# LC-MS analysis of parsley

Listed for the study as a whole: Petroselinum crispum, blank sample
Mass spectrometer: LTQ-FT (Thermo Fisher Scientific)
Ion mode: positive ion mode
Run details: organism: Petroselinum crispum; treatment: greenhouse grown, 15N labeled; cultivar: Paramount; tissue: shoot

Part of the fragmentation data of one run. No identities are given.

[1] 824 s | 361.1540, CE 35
Peak m/z;Abund
118.9697;6
135.0458;5
136.9211;29
142.8130;5
163.9511;7
181.0522;6
198.0741;8
199.1446;20
247.2825;15
258.8644;7
273.2508;7
277.1375;11
288.7495;12
290.1031;7
295.1977;8
299.0247;13
303.1054;5
308.3270;4
314.9601;15
317.3313;16
325.0963;36
326.0232;32
328.8531;32
333.0622;5
340.9066;15
343.0118;100
343.8352;39
352.3735;7

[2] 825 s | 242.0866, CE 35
Peak m/z;Abund
80.9895;2
131.1111;2
153.0855;1
169.1035;1
183.1605;3
188.9131;7
190.0215;5
196.0980;1
197.1281;6
199.1081;3
201.0213;1
206.9072;7
207.8331;6
215.0833;2
224.9538;100
225.8822;11

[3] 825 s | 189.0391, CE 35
Peak m/z;Abund
60.9466;5
68.9388;1
84.9340;2
88.9502;1
110.9425;2
114.9253;2
128.9997;9
142.8852;13
145.0339;100
146.9935;6
156.9540;5
159.0305;3
161.1066;2
170.8031;26

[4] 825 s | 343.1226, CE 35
Peak m/z;Abund
116.8925;6
119.0622;25
137.0171;27
143.0662;3
148.8987;9
151.1909;3
155.1714;3
179.8527;6
194.7712;3
204.9997;5
220.9481;4
253.0120;5
269.1367;9
277.1758;6
278.0950;6
283.2298;9
286.2014;3
289.0630;10
297.1673;14
299.0828;6
301.9479;100
307.1977;17
311.1509;8
313.0206;9
323.1829;5
325.1649;78
325.7794;7
333.9765;3

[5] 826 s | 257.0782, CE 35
Peak m/z;Abund
124.8936;100

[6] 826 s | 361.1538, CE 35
Peak m/z;Abund
131.0868;3
136.9578;11
157.1820;6
163.8880;4
174.9593;3
180.9005;4
189.1944;3
197.2384;3
199.0626;9
226.7536;2
229.1965;9
231.0334;6
234.9250;2
238.9535;2
241.2653;3
273.0692;9
285.0968;3
286.9754;3
289.8079;5
299.3105;5
312.7757;4
314.8496;6
317.1435;10
326.1569;10
329.1832;7
333.1541;4
343.1007;100
344.0797;3

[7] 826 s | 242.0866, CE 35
Peak m/z;Abund
80.9577;3
131.0664;1
165.0399;1
181.1444;1
183.0782;3
188.8872;7
189.9808;6
197.1507;5
199.0664;1
207.1357;6
207.9673;6
215.2528;1
224.9910;100
225.9247;17
233.9588;2

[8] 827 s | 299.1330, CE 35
Peak m/z;Abund
118.9202;3
121.0701;34
136.9259;14
152.9880;6
161.1815;4
163.1375;4
166.8808;4
211.0001;7
225.1986;3
228.9074;4
236.9589;5
238.1014;2
239.1453;16
240.2483;6
243.1154;18
253.1319;27
255.0287;6
256.1688;3
257.1456;5
263.1558;5
267.0482;11
268.1483;2
269.2126;4
271.2130;9
281.0563;100
283.8729;6
290.8347;3
297.1389;17

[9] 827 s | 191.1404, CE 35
Peak m/z;Abund
60.8937;15
66.9928;1
84.9074;20
101.0460;6
131.0070;4
145.0144;100
173.0768;3

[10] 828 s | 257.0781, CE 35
Peak m/z;Abund
124.9052;100

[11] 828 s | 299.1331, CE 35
Peak m/z;Abund
121.0479;12
131.0356;6
136.9989;9
142.8461;7
152.9733;5
157.1405;2
163.1908;2
166.9166;6
169.0984;4
175.1837;5
183.0294;3
227.1163;2
239.0511;9
241.1078;8
243.2157;2
253.1192;21
255.2329;7
257.1131;7
263.1364;2
265.2665;3
266.9394;5
269.0644;8
271.0853;10
276.0552;2
281.1462;100
284.2535;3
290.1794;4
297.2291;14

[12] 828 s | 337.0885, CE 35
Peak m/z;Abund
114.0731;15
116.9820;7
125.1172;16
130.9924;8
149.0599;6
173.0591;12
173.9732;47
175.0569;13
177.0564;6
179.2153;6
201.1374;8
203.1204;5
203.9184;8
205.1228;12
206.9518;13
250.9966;9
267.2070;5
275.1872;6
276.2183;23
277.2579;12
287.3036;6
290.7633;8
301.1427;27
304.9761;16
309.0424;13
318.1467;24
319.1735;100
327.6657;8

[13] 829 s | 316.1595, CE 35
Peak m/z;Abund
100.9441;10
136.0321;60
136.9969;21
154.0256;40
170.9716;15
188.0816;30
193.0714;18
221.8455;13
243.9940;11
254.9948;11
256.3194;61
257.1130;40
270.1673;15
270.9589;16
272.0955;85
273.0685;17
275.1564;25
281.1225;35
288.0649;56
297.3202;26
298.2084;100
299.2053;10
300.2856;27
301.2902;18

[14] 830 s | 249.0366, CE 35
Peak m/z;Abund
95.1276;3
101.1016;9
126.9340;3
131.0921;11
132.1072;4
133.0402;23
138.8697;2
145.1868;3
148.8779;35
161.1118;7
161.9660;8
163.8043;4
170.0447;8
175.1218;22
183.0912;9
185.1580;4
188.9364;14
194.2260;6
201.1344;4
202.9928;47
204.8472;3
207.0760;14
213.0156;78
217.2000;3
230.0269;55
231.0558;100
239.8083;14

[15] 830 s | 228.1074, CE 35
Peak m/z;Abund
95.0836;2
100.9564;1
102.1306;1
110.0586;2
116.0932;1
153.9048;2
155.8010;5
156.9715;3
170.8395;2
175.1865;4
175.8418;1
182.1522;4
182.8951;2
184.1754;2
186.0203;5
192.9431;100
197.2153;1
198.0191;2
200.0812;3
205.0356;3
210.9339;17
212.9806;2
218.8642;3

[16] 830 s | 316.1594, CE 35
Peak m/z;Abund
145.0397;35
154.0056;94
159.0153;12
171.2077;15
177.1783;25
220.0467;21
221.1297;19
228.0982;12
229.2217;13
239.1143;17
242.1683;18
254.2219;13
256.2396;40
260.2908;11
270.2475;22
271.2964;32
272.1876;35
280.0671;26
281.1368;24
283.3471;22
293.2263;41
296.1010;11
297.3083;10
298.2761;100
299.0801;10
301.2272;86
302.0725;10
307.1793;11

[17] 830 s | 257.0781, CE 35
Peak m/z;Abund
124.9026;81
126.0147;100

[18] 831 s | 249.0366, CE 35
Peak m/z;Abund
98.9589;2
114.9313;8
120.9005;2
133.0854;5
149.0518;29
150.9790;9
157.9307;4
159.1535;3
160.2046;4
160.8845;2
171.1673;5
172.1945;8
172.9702;14
179.0207;3
183.2214;2
183.8647;6
184.9829;2
187.9032;3
202.1835;3
203.0815;38
205.1613;8
213.1030;48
217.9915;2
221.2057;5
230.0857;42
231.0735;100
233.8473;4
240.1844;8

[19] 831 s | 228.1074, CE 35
Peak m/z;Abund
182.9627;3
184.0539;4
192.9112;100
196.0018;1
200.1023;2
205.1757;2
208.8692;3
210.0558;11
210.8876;15

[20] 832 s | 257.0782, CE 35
Peak m/z;Abund
124.9210;88
126.0310;100

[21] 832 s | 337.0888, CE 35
Peak m/z;Abund
111.9221;2
113.9994;16
125.0775;6
131.0670;5
156.0056;4
174.0426;51
175.0265;10
197.1273;3
201.0317;4
202.8751;10
204.8181;17
221.0559;7
229.0443;4
231.1060;3
247.2161;8
255.0034;4
263.1945;8
265.1402;4
273.1038;4
275.3157;11
277.1349;7
282.3035;7
283.1033;6
290.9276;9
301.1535;24
306.8641;2
309.1898;6
319.1558;100

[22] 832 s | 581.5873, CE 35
Peak m/z;Abund
175.0447;2
185.0710;5
203.0452;5
220.9673;5
238.1080;1
239.0822;100
247.1082;27
259.2526;1
379.2302;22
449.0676;13
491.2821;2
563.4721;1

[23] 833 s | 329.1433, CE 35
Peak m/z;Abund
119.1578;6
123.0094;8
131.0494;100
148.9262;15
167.0710;72
175.0191;6
181.1609;15
187.1322;7
196.9314;14
199.0806;54
209.2217;5
216.1324;9
225.7722;7
237.2730;8
238.9658;9
250.9639;12
252.9270;87
255.1238;9
256.9030;7
267.0576;5
271.1402;12
285.0972;30
293.0329;19
301.0011;16
310.2188;23
311.1947;74
314.0196;7
319.9417;12

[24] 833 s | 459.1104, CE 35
Peak m/z;Abund
171.1834;1
178.2195;2
181.0547;3
189.9682;2
205.2207;1
221.0972;1
234.9977;2
261.1462;2
275.0093;1
297.0648;2
311.0399;12
328.9999;1
361.1861;1
367.2773;3
370.1349;2
381.0357;6
383.1370;4
395.2360;1
423.1211;43
441.1288;100

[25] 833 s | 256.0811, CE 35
Peak m/z;Abund
124.0856;100
163.2118;14
169.1002;9
210.8892;7
211.9720;18
219.9153;14
237.9472;13

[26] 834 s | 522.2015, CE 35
Peak m/z;Abund
217.0811;22
245.0297;6
255.2618;24
277.2023;28
296.7347;15
303.2996;27
304.1442;7
324.9460;38
325.8931;64
336.0957;8
341.6504;6
342.9454;100
343.9069;10
479.4705;43
487.0269;35
487.9304;12
493.4583;9
504.6115;36
505.2181;45

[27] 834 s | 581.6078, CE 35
Peak m/z;Abund
185.1094;2
221.0366;8
237.8054;1
238.9892;100
247.0734;39
248.1862;4
317.2198;1
336.3373;2
341.0771;2
359.1285;1
370.9859;1
379.2268;85
380.2715;1
401.0782;3
419.1546;5
431.3570;1
449.1742;33
451.2493;2
465.3143;1
476.2118;1
491.2874;3
527.2618;4
560.4942;3
562.7354;1
563.4161;5

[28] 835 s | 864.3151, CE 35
Peak m/z;Abund
612.2306;100
846.3913;32

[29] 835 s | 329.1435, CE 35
Peak m/z;Abund
113.0414;8
118.9920;9
131.0221;100
136.9681;7
149.1570;14
159.1147;8
166.9840;61
175.0785;9
181.1154;25
192.9655;27
197.0911;31
199.0202;51
201.0410;9
208.8533;5
212.8792;5
225.1200;6
239.0794;11
251.0298;41
252.9981;83
257.0970;7
268.7998;5
271.0186;6
283.2405;28
285.2999;26
286.1107;6
293.0312;26
311.1477;80
314.3402;5

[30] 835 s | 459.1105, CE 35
Peak m/z;Abund
133.1231;1
181.0950;5
247.1450;6
251.0833;4
275.0122;6
277.0724;3
293.3530;3
295.2104;3
297.1758;3
311.0899;20
321.1045;4
329.1517;10
361.2944;1
370.8515;3
383.2416;1
389.4533;2
423.2393;62
440.9328;100
441.5338;3
442.4901;2

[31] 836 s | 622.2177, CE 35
Peak m/z;Abund
211.0898;11
229.0685;6
232.8812;3
254.9974;25
264.2109;3
264.8857;27
268.9053;5
273.0322;3
287.0077;6
305.1014;4
321.9936;4
322.7891;100
360.8725;6
396.6912;23
400.8575;4
404.4922;5
418.6517;15
419.2905;3
436.2256;6
436.9214;5
453.7076;7
454.6825;94
472.8600;3
533.1151;4
550.6726;12
585.8802;22
586.7090;44
604.3029;6

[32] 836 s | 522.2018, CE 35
Peak m/z;Abund
162.9447;17
312.1677;15
325.0668;44
326.1378;25
333.2969;19
337.2109;4
342.2565;8
342.9249;90
343.7950;31
356.9580;7
361.0950;26
362.1562;12
419.2009;7
438.9044;8
447.3832;11
479.4359;27
486.0944;26
487.2485;17
488.0931;26
503.4843;6
505.1845;100

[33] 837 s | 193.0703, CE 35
Peak m/z;Abund
76.9528;1
86.8934;4
100.9409;2
128.9636;13
146.9884;100
156.9332;13
163.9854;3
164.8640;6
175.0503;12

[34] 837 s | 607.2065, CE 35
Peak m/z;Abund
214.7926;4
247.2616;27
284.9031;84
287.3402;10
295.2280;10
302.8536;4
322.9739;16
325.1408;10
342.8382;27
351.2940;23
353.1329;4
365.1799;6
373.3683;4
379.1484;48
395.4209;3
397.3293;5
416.6953;8
424.9711;3
427.0582;4
436.7975;4
445.2589;15
453.7791;3
457.0196;27
474.7753;73
475.4814;6
559.0263;7
570.9664;8
589.0853;100

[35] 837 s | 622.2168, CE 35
Peak m/z;Abund
210.9997;22
229.0109;11
245.1716;4
254.8390;19
265.0765;19
268.9404;4
287.0086;3
305.1216;4
322.7839;100
325.1331;3
353.0198;5
354.0787;7
360.0931;4
361.0660;15
396.9252;13
419.2427;4
454.0831;36
454.9050;73
459.7175;5
472.7244;6
491.2729;3
532.8351;22
550.5188;4
568.8490;6
585.1540;8
586.3214;42
587.0141;12
603.9733;5

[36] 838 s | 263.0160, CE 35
Peak m/z;Abund
85.0136;15
91.0546;5
129.0085;15
131.0023;90
131.8942;13
133.0170;17
147.9240;16
149.1481;100
155.1345;5
160.0892;6
165.0263;7
171.1858;5
174.9308;5
184.9932;6
185.9763;5
187.1346;19
191.2237;14
198.8677;6
203.1830;7
205.1439;8
216.2076;21
217.1597;35
218.8665;11
227.2441;46
234.0859;4
235.0538;32
243.9484;18
245.1396;96

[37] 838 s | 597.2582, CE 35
Peak m/z;Abund
230.9213;11
233.2477;8
245.1955;6
247.2421;10
249.1799;8
262.9936;12
273.2774;7
301.1637;5
304.9399;5
347.3518;6
363.3519;12
365.3563;9
379.3347;11
380.2480;7
381.2872;34
417.2969;15
423.3803;8
429.3632;15
447.2651;22
465.1262;75
475.3028;6
481.3395;9
492.4546;11
499.2125;4
503.4066;10
506.4258;9
507.5382;9
579.1488;100

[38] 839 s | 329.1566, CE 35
Peak m/z;Abund
94.8872;3
105.8756;3
112.8675;4
118.9826;48
131.0284;4
149.0744;8
159.1826;3
163.0326;7
167.1084;59
194.9090;6
199.1300;32
202.2307;3
219.2522;5
221.1725;8
223.0113;3
239.0499;18
242.2021;5
249.1498;4
250.9922;4
252.9665;15
266.7803;10
271.2429;3
283.1642;16
285.2161;15
293.1671;5
299.8313;3
310.1043;9
311.2197;100

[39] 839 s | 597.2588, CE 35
Peak m/z;Abund
217.1364;10
226.9751;10
241.2325;8
247.1133;23
303.3292;13
311.1923;16
331.1095;13
363.3389;13
381.2769;8
419.2402;16
422.9795;11
435.0350;8
449.3454;17
451.2549;12
452.5162;11
464.9787;44
494.4305;25
517.2908;8
523.5052;9
535.6194;19
543.4669;19
551.2517;32
553.3807;9
561.3090;30
567.5176;9
569.1819;9
575.3513;12
579.3433;100

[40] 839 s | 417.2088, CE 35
Peak m/z;Abund
118.9494;61
136.9852;100
235.0991;1
255.1229;5
281.0906;2
297.3477;2
298.3559;18
299.0201;27
399.1395;2

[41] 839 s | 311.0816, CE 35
Peak m/z;Abund
116.9699;1
144.9592;3
163.0044;24
180.9218;100
235.0371;17
275.1594;1
293.0194;7

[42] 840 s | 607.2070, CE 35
Peak m/z;Abund
229.0425;8
247.0930;65
249.1305;7
257.2393;26
260.7184;10
272.9980;6
282.9957;5
312.9310;11
322.8035;22
342.1783;11
351.3195;19
360.0275;15
361.3300;8
379.1000;100
397.3872;8
399.2283;6
409.1467;11
441.3843;6
445.1358;21
475.3059;39
491.1024;17
492.3821;9
527.4778;6
531.3007;6
563.1989;17
571.3170;12
589.0418;56
589.7386;11

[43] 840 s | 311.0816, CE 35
Peak m/z;Abund
116.9478;1
144.9739;3
163.0299;26
180.9346;100
234.9426;15
246.8806;1
275.0274;1
293.0238;7

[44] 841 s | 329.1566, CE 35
Peak m/z;Abund
160.9183;25
167.0420;72
197.1948;30
238.9890;26
241.2954;20
253.1672;29
269.1276;9
285.7100;32
293.2710;38
294.2402;11
310.0481;16
311.2294;100
314.1124;64

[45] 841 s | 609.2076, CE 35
Peak m/z;Abund
247.2367;3
265.1000;5
278.9965;12
307.3017;3
311.0325;3
316.8488;2
345.0724;9
353.1391;100
358.7771;4
363.0000;5
373.3398;3
395.4825;3
405.1917;8
413.3122;4
419.2352;4
433.1926;9
439.3796;4
447.0768;12
461.1155;3
479.2262;11
493.3964;4
501.4580;3
508.9000;6
529.1299;6
532.7868;5
565.1428;5
589.5592;2
591.2324;23

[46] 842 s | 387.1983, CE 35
Peak m/z;Abund
112.9702;1
119.0313;100
142.8787;1
158.9341;3
207.2396;5
212.9035;1
223.1328;2
225.1247;10
247.2276;2
255.0011;4
265.0798;2
268.9317;27
269.9354;2
341.2158;3
341.9476;1
343.3084;3
344.1988;2
351.3631;2
355.1700;1
369.0365;9

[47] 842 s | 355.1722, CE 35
Peak m/z;Abund
117.1270;6
139.9546;7
140.9617;79
141.9374;21
156.9711;20
162.9870;33
171.1688;5
174.9841;100
181.0765;77
182.8084;8
187.1654;9
193.2406;27
227.0161;6
234.9572;6
245.1501;3
246.9688;3
257.2939;3
264.7230;5
267.0373;13
295.3700;2
304.9915;5
308.8498;8
311.2961;6
313.0808;8
326.7554;14
337.0417;51

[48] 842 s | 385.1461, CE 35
Peak m/z;Abund
112.9019;3
119.0617;100
177.0681;4
180.2112;10
184.9158;8
187.1734;38
189.2014;9
197.0307;12
201.2324;3
205.0971;75
218.8575;12
223.0326;77
237.1458;21
251.2363;4
255.0303;20
263.1787;15
293.3014;12
301.0549;10
307.2791;9
308.9333;8
331.2639;4
341.4196;7
367.1562;94
368.0040;8

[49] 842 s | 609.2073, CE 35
Peak m/z;Abund
211.0668;8
265.0800;15
271.1641;13
279.0217;10
284.7688;14
287.0082;7
317.1898;21
343.0840;8
353.1644;100
363.0334;7
393.2870;7
433.2054;19
443.4069;7
447.4540;12
461.2744;22
475.2732;11
477.3003;13
505.2657;12
509.4726;11
513.1811;19
519.3315;15
528.9847;8
533.0099;19
535.4151;10
536.9958;10
565.0397;16
572.8446;8
591.2584;75

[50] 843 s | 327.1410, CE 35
Peak m/z;Abund
96.8551;1
118.9806;100
131.0001;3
146.9789;4
149.0953;2
165.0300;2
178.8662;2
183.1334;8
187.0110;1
194.9719;1
197.0005;3
204.8888;2
212.9013;1
237.2330;3
251.0850;2
257.1979;1
271.1026;2
281.2244;3
283.0866;3
291.2517;1
309.1030;27
310.1771;1

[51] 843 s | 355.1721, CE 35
Peak m/z;Abund
119.0943;48
140.9563;20
141.9759;6
144.8438;6
146.9662;5
157.0069;22
162.9907;8
175.0391;100
177.0975;3
179.1123;7
180.9626;46
193.0837;26
207.2337;4
219.1685;2
223.2028;7
242.2643;3
245.1755;5
259.0390;4
265.1700;2
276.7372;4
278.9431;14
281.2855;3
301.3017;5
308.8087;2
311.1733;2
326.8759;10
337.0790;23
355.1766;2
